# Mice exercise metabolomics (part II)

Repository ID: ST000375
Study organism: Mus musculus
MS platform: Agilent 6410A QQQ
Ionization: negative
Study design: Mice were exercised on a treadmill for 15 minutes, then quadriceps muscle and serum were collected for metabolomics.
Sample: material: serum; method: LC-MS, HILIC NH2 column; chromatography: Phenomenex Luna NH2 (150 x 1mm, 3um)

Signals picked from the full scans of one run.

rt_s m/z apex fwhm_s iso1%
738 196.904 7.7e2 34 -
739 212.930 7.8e2 28 -
739 126.905 7.0e2 13 -
742 271.091 9.6e2 6 -
742 152.938 8.5e2 13 -
742 515.286 7.8e2 19 -
742 461.275 7.0e2 32 -
743 208.072 1.4e3 49 -
743 489.278 1.0e3 20 -
743 336.901 8.0e2 43 -
743 297.821 7.3e2 12 -
745 234.922 1.5e3 5 -
745 327.018 1.4e3 40 -
745 331.103 1.2e3 34 -
746 250.982 1.9e3 75 -
746 136.890 9.8e2 78 -
746 330.919 8.5e2 7 -
746 341.035 8.5e2 52 -
746 230.989 7.6e2 25 -
746 271.088 7.2e2 10 -
747 174.832 1.1e3 83 -
747 152.884 8.2e2 6 -
747 253.018 7.4e2 25 -
748 173.959 1.3e3 63 -
748 256.235 1.1e3 8 -
750 251.035 7.3e2 16 -
750 505.274 7.2e2 20 -
751 257.926 7.3e2 8 -
752 168.840 1.4e3 4 -
752 329.095 8.1e2 23 -
753 489.284 1.3e3 22 32
753 115.079 1.1e3 16 -
754 250.046 8.4e2 7 -
755 121.031 1.2e3 10 -
755 513.292 7.4e2 42 -
756 327.019 1.7e3 28 -
757 143.109 1.6e3 73 -
757 276.051 1.0e3 29 -
757 316.065 9.2e2 42 -
757 449.288 7.7e2 34 -
